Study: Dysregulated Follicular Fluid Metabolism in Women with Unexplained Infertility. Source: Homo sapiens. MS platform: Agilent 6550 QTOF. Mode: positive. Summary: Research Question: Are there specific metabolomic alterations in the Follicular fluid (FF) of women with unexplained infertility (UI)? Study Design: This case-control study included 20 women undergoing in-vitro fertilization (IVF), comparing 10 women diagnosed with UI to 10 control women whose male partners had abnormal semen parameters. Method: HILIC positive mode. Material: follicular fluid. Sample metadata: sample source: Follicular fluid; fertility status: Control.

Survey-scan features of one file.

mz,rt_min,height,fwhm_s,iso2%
132.0641,10.18,3.4e3,83,-
104.9989,10.18,3.4e3,31,-
270.0981,10.18,3.2e3,95,-
148.0778,10.18,3.2e3,87,-
113.0037,10.18,2.6e3,105,-
199.0768,10.18,2.0e3,35,-
419.0835,10.18,1.9e3,95,-
271.1001,10.18,1.8e3,130,-
313.2708,10.18,1.6e3,48,-
147.0097,10.18,1.6e3,60,-
165.0551,10.18,1.5e3,63,-
201.0738,10.18,1.4e3,108,-
359.3119,10.18,1.4e3,31,-
123.0095,10.18,1.0e3,16,-
276.8234,10.18,9.5e2,81,-
147.0454,10.23,1.1e4,67,-
119.0145,10.23,1.0e4,71,-
151.0403,10.23,1.0e4,113,-
173.0611,10.23,8.8e3,67,-
137.0071,10.23,6.8e3,67,-
187.0771,10.23,6.3e3,63,-
141.0350,10.23,5.4e3,67,-
120.0102,10.23,5.3e3,67,-
200.0719,10.23,5.2e3,68,-
219.1000,10.23,4.7e3,16,-
129.0351,10.23,3.6e3,60,-
622.3107,10.23,3.4e3,16,-
230.1032,10.23,3.3e3,71,-
132.9928,10.23,2.4e3,63,-
139.0229,10.23,2.2e3,72,-
176.0363,10.23,1.8e3,55,-
240.0872,10.23,1.8e3,106,-
143.0323,10.23,1.5e3,19,-
121.0317,10.31,7.5e3,110,-
360.1978,10.31,3.1e3,19,-
162.0615,10.31,2.2e3,63,-
106.9783,10.31,1.3e3,52,-
107.0151,10.31,1.1e3,32,-
419.9706,10.31,1.1e3,19,-
164.0422,10.31,1.1e3,27,-
